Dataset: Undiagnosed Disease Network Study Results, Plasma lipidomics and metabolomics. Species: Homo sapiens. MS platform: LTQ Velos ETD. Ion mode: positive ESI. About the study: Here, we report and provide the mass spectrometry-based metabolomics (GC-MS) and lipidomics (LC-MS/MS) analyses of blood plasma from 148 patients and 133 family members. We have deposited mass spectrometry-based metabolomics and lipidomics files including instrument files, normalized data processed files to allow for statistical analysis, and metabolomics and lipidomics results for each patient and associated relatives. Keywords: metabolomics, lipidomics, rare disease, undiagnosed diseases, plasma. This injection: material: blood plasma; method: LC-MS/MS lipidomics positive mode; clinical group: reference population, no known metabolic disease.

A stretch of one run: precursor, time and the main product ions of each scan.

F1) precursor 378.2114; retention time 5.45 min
95.066:19 97.099:35 99.116:49 101.101:23 109.117:10 111.097:30 113.120:42 115.022:31 121.109:10 131.144:7 137.177:16 139.154:6 141.074:15 157.157:38 159.175:6 184.821:8 231.061:5 237.276:5 248.131:23 264.226:7 276.291:5 284.977:5 289.282:6 318.260:20 319.342:7 320.199:9 322.294:6 327.321:6 331.387:8 332.407:5 341.135:7 342.290:13 343.295:23 359.372:22 360.286:100 361.263:53

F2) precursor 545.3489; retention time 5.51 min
122.973:8 179.038:8 195.123:13 196.951:8 207.154:10 209.047:15 265.271:8 274.261:10 283.264:9 309.161:10 313.278:9 327.237:9 331.186:11 333.701:8 343.106:10 367.265:9 384.783:8 399.292:10 413.286:12 415.344:14 416.440:8 433.434:8 444.734:38 457.309:10 479.070:16 485.287:15 486.362:12 487.146:9 499.748:12 501.183:12 509.189:34 510.326:34 526.553:14 527.389:100 528.419:47 535.867:10

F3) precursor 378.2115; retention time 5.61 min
95.086:20 99.088:71 111.099:32 113.099:35 115.066:56 123.097:38 125.077:18 137.000:20 139.183:20 141.140:39 142.134:11 155.122:15 157.191:43 171.166:14 229.030:8 231.235:14 234.294:7 248.219:45 261.980:9 289.354:13 290.266:14 295.284:8 301.352:8 311.235:17 315.172:16 318.281:37 320.345:14 322.258:17 327.330:10 333.207:8 334.191:8 342.294:9 343.267:23 359.403:39 360.322:100 361.164:75

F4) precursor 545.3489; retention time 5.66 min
183.980:3 255.208:6 272.274:75 273.232:100 274.297:11 286.184:3 311.145:3 327.099:4 337.326:3 353.286:3 355.329:5 369.301:3 371.393:3 375.232:3 397.450:5 403.306:3 415.134:7 433.296:3 436.290:3 441.349:3 445.269:8 446.282:9 454.258:3 457.352:3 458.810:11 459.492:2 461.420:4 485.495:3 487.406:4 500.146:3 501.404:3 509.344:4 510.409:7 526.710:9 527.380:36 528.385:19

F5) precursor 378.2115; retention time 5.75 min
97.135:39 99.088:55 101.116:21 109.066:14 111.129:24 113.123:35 115.033:37 123.130:23 124.130:5 125.111:12 137.114:15 139.124:8 141.062:31 155.166:8 157.135:30 159.149:14 164.043:5 169.111:9 179.216:5 219.163:5 231.194:12 247.286:5 248.172:37 255.222:6 265.301:10 266.178:6 290.273:11 315.206:7 318.210:16 322.292:7 332.402:6 342.380:13 343.248:17 360.309:100 361.289:60 369.254:6

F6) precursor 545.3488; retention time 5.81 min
184.098:13 217.037:6 237.211:11 255.130:7 268.869:7 271.211:5 273.310:6 281.182:7 305.200:8 311.237:6 313.346:11 343.349:8 345.232:8 355.167:7 357.154:7 359.213:6 363.217:6 381.385:7 399.240:6 401.314:10 415.367:16 431.384:6 443.523:6 444.536:49 451.446:11 481.790:7 483.263:9 487.325:13 499.357:6 501.421:11 508.711:15 510.203:30 526.370:28 527.461:100 528.427:40 536.240:18

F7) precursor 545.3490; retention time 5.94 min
177.183:6 184.146:12 185.194:7 197.106:5 277.315:5 283.101:7 293.246:7 297.247:5 307.325:9 327.211:6 328.950:7 353.195:5 356.171:5 363.423:8 399.327:6 402.336:10 403.336:6 415.364:9 423.195:5 431.210:5 445.381:5 457.370:22 469.351:9 471.300:5 478.527:8 485.318:11 487.367:10 494.245:7 501.413:7 509.507:17 510.509:19 515.499:6 526.386:71 527.381:100 528.465:38 536.689:5

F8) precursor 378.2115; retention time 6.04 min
99.052:57 101.029:21 109.103:17 111.121:17 113.106:31 115.105:31 121.110:13 123.088:30 124.136:6 125.101:11 137.139:9 139.122:6 141.097:25 142.132:13 155.125:15 157.206:31 165.159:6 187.183:6 195.191:7 231.208:5 248.121:31 263.280:6 290.286:8 295.205:5 302.374:11 318.245:23 320.243:5 322.206:12 327.176:5 332.356:12 333.346:7 342.337:15 343.242:12 359.418:31 360.373:100 361.278:48

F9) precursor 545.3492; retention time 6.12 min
223.210:8 231.084:14 239.061:20 241.282:5 271.019:7 295.297:9 297.183:8 309.138:12 310.065:17 312.180:7 316.377:6 323.165:6 331.168:7 371.378:30 375.119:9 387.268:14 397.332:8 405.146:20 413.357:8 415.181:11 429.807:9 433.850:6 438.219:13 457.279:21 466.342:14 467.530:10 470.354:13 484.392:13 485.256:13 490.869:12 499.365:17 500.441:26 510.407:41 526.442:41 527.409:100 528.552:30

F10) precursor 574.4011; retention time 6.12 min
472.579:6 481.050:100 481.812:17 539.304:7 555.482:3 556.466:6 557.353:9 565.497:2

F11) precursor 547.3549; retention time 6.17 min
183.156:3 219.163:3 245.247:3 303.213:4 307.264:4 323.232:6 359.282:3 361.347:5 365.365:3 393.374:4 416.486:4 417.314:14 429.396:3 445.368:3 447.454:5 449.282:4 451.377:8 452.377:12 459.325:11 470.370:4 471.466:4 473.361:5 485.494:4 487.198:19 488.179:7 489.352:19 491.309:6 493.987:4 501.397:6 503.474:7 511.538:9 512.325:11 528.616:19 529.475:100 530.372:38 538.395:5

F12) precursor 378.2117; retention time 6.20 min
97.068:38 99.120:39 101.068:33 109.118:11 113.140:25 123.128:30 129.137:6 137.105:6 139.181:9 141.146:28 155.190:10 157.118:39 159.126:11 161.103:5 165.202:6 169.193:7 171.178:8 219.256:5 231.089:11 248.188:20 287.317:5 289.342:8 293.274:6 311.238:8 318.270:21 319.299:9 321.198:7 322.379:9 332.336:13 334.346:5 341.398:8 342.333:13 343.249:10 359.361:43 360.289:100 361.268:51

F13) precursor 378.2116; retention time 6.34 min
83.114:7 85.090:6 95.074:13 99.015:45 101.128:20 111.150:21 113.131:21 115.124:27 123.040:18 137.143:8 139.131:6 141.102:17 142.141:5 157.160:30 177.229:5 179.035:8 203.209:7 221.230:4 231.143:13 248.280:23 251.054:4 261.249:4 289.255:13 290.320:5 315.194:7 317.820:14 320.370:11 331.330:6 332.387:5 341.335:7 342.392:15 343.225:11 359.426:38 360.346:100 361.313:37 369.443:10

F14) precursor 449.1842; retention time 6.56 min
147.006:9 165.024:3 213.044:2 243.012:100 361.288:2 389.205:4 413.429:4 417.157:29 430.356:2 431.376:14

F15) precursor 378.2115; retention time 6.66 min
95.107:14 99.056:50 109.072:12 111.058:23 113.109:37 115.080:34 125.081:10 139.124:10 141.075:28 142.075:12 153.108:6 157.157:28 159.161:5 167.199:5 169.126:5 171.215:7 191.200:7 195.124:11 197.189:8 248.114:22 289.169:6 290.323:8 293.044:6 316.353:8 318.000:19 319.309:9 320.252:10 322.203:8 329.279:5 332.280:5 336.304:7 343.343:14 350.271:6 359.434:29 360.283:100 361.256:66

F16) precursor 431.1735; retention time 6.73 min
121.094:3 159.115:5 161.100:3 185.190:2 191.231:2 211.079:3 213.215:3 215.120:16 223.142:8 241.227:15 243.205:5 271.211:34 279.141:15 293.235:2 300.186:8 301.168:12 311.371:29 319.098:23 320.964:6 333.376:4 335.181:100 335.892:2 343.171:3 353.128:8 367.321:3 371.189:5 373.266:3 375.139:98 385.356:7 387.375:5 395.354:8 396.262:3 403.393:11 412.467:8 413.317:61 414.196:14

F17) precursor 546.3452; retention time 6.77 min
184.094:25 185.082:7 527.456:100 528.406:25 529.427:2

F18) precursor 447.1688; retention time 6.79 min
159.090:5 177.092:8 215.173:11 216.226:7 223.037:19 224.153:6 241.103:6 242.176:4 259.030:31 260.069:4 271.315:4 272.250:12 279.152:28 280.169:12 335.109:45 336.200:59 391.155:100 392.146:53 429.390:12 430.368:7 431.331:3

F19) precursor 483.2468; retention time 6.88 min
104.107:37 146.982:20 184.073:100 185.077:4 299.258:3 337.273:10 439.222:3 464.313:9 483.248:61

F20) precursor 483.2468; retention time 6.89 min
104.129:11 147.001:5 184.092:36 185.119:2 337.347:3 359.309:6 464.400:100 465.371:36

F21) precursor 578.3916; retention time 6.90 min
519.388:3 520.349:100 543.275:4 559.404:21 560.416:17 561.331:8 569.185:3

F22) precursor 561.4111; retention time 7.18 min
165.147:6 209.137:4 235.053:9 253.130:3 279.233:4 281.135:17 283.152:12 291.246:12 292.266:4 335.173:6 337.282:6 339.272:28 403.366:3 417.175:31 418.207:10 419.270:3 431.393:5 461.306:3 473.389:4 487.297:3 499.367:3 501.363:11 503.273:8 515.437:5 517.426:3 525.284:6 526.393:4 542.529:11 543.444:100 544.362:38

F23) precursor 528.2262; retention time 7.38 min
96.080:100 469.271:3 528.227:15

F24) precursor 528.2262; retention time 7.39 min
181.173:2 184.145:2 215.090:4 241.214:35 257.973:4 271.212:8 283.230:4 322.174:26 335.313:4 377.157:20 378.263:93 387.306:18 416.195:2 421.822:2 430.323:4 433.180:13 448.300:31 468.302:2 469.322:29 472.218:100 493.327:5 509.435:6 510.446:19 511.358:17

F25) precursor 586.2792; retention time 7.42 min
283.230:3 299.272:3 361.259:47 362.262:9 367.265:3 368.311:5 385.159:3 386.297:3 455.353:2 509.314:3 511.503:2 525.480:2 526.319:5 528.238:100 550.435:7 551.371:5 567.583:11 568.461:18 569.443:22

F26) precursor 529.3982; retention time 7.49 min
125.062:3 184.088:100 185.071:14 511.475:51 512.451:62 513.074:3

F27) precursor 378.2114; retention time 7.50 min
97.067:15 99.086:35 101.024:12 109.143:7 113.056:19 115.097:19 123.143:14 131.148:4 137.140:6 139.115:4 155.172:5 157.092:18 159.176:6 171.106:8 175.221:5 177.204:5 191.003:5 195.126:10 196.246:4 203.206:4 231.204:8 248.184:9 295.301:4 308.380:4 315.305:5 320.353:5 321.084:29 322.038:100 327.014:4 341.377:4 342.677:6 343.314:9 359.373:20 360.365:49 361.270:47 369.682:5

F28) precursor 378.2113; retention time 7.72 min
95.044:21 99.105:52 101.141:24 111.048:27 113.091:23 115.138:35 123.071:18 125.139:12 137.147:15 138.935:7 141.101:26 153.131:10 157.101:39 159.052:7 164.198:8 165.211:12 171.163:7 195.165:22 224.183:7 248.286:25 251.230:9 279.323:10 280.285:9 284.201:9 311.330:7 315.243:7 318.310:20 319.194:8 321.051:23 322.090:34 342.269:11 343.274:22 350.380:8 359.293:34 360.340:100 361.304:66

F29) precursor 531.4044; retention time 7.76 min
104.107:42 105.110:11 184.073:100 185.077:33 186.077:18 512.391:6 513.393:8

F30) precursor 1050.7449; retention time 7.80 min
104.107:59 184.073:100 185.077:2 258.110:3 504.344:10 511.388:10 522.355:51 523.358:7 529.398:53 530.401:5

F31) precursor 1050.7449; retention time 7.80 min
504.363:16 511.434:15 522.379:96 523.383:3 528.569:6 529.405:100 530.048:3 536.393:7 543.419:7 625.460:33 631.568:2 632.532:34 991.683:2

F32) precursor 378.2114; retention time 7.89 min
97.097:37 99.069:47 101.139:16 109.126:9 113.045:39 115.156:26 123.105:30 125.114:8 131.162:14 133.156:6 137.182:8 141.177:18 142.072:9 153.071:7 157.034:42 159.099:10 177.090:6 195.234:33 196.186:12 230.948:14 248.311:18 271.334:6 284.253:6 293.245:7 294.303:6 311.205:8 315.304:6 318.214:22 319.288:10 332.348:9 342.311:19 343.225:20 359.359:26 360.282:100 361.261:73 362.911:5

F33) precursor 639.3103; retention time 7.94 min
337.024:4 338.026:4 339.028:2 393.085:6 394.089:10 395.091:6 470.120:3 471.123:2 525.178:4 526.183:21 527.186:31 581.243:3 582.245:38 583.248:100 639.311:16

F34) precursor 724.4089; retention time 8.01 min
377.099:12 381.176:12 406.260:12 425.371:11 448.105:15 477.382:9 479.444:17 491.247:11 497.189:15 505.428:14 508.421:16 524.347:14 535.423:17 538.394:12 551.297:13 580.509:12 593.466:25 621.521:11 623.915:15 624.541:10 635.584:17 638.403:12 649.653:17 661.408:17 663.567:35 664.567:34 666.561:30 671.692:15 688.840:23 689.672:33 692.911:9 693.666:10 705.812:30 706.711:68 707.503:100 715.962:14

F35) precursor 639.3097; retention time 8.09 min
337.023:3 338.026:3 339.030:2 393.086:6 394.088:9 395.091:8 469.103:3 470.121:3 471.121:3 526.183:18 527.185:38 582.245:22 583.248:100 639.309:13

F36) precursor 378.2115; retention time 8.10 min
97.046:6 99.055:5 101.116:2 111.114:4 113.056:4 114.977:5 123.056:5 139.172:2 141.107:4 157.096:7 181.182:2 195.160:3 248.173:2 290.179:2 319.183:100 320.265:4 337.164:3 342.275:3 359.348:5 360.269:13 361.174:12

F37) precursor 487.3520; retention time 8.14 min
346.319:25 426.354:3 429.281:2 443.406:4 468.529:2 469.370:100 470.393:2 487.349:10

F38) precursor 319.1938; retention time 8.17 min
89.095:6 99.121:14 113.098:7 123.106:7 137.103:5 147.095:5 149.175:7 151.174:25 157.154:11 158.099:16 165.134:5 169.078:7 170.111:5 175.196:4 191.161:11 193.216:6 201.068:5 205.248:6 217.181:8 219.121:10 223.153:4 231.194:5 235.059:5 257.226:5 259.039:17 261.201:11 263.147:4 273.230:15 275.294:6 277.239:9 283.129:19 284.133:6 291.210:6 300.327:5 301.211:100 302.163:46

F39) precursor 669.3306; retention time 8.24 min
181.026:16 189.031:3 227.047:2 245.094:7 283.109:11 313.120:29 339.172:3 353.188:3 369.182:100 383.198:3 501.143:4 557.206:56 613.269:99 669.331:47

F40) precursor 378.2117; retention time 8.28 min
85.059:4 97.099:15 99.014:32 101.139:10 109.052:7 111.088:12 115.134:17 123.122:15 125.125:4 137.141:8 139.160:7 141.146:11 151.121:4 157.048:23 181.104:4 191.232:5 195.066:18 196.087:10 220.239:5 248.178:10 280.179:4 290.267:6 301.136:4 307.291:4 315.224:5 318.326:15 319.238:100 320.316:5 332.236:4 333.260:4 334.114:4 342.393:5 343.106:14 359.387:20 360.299:51 361.233:31
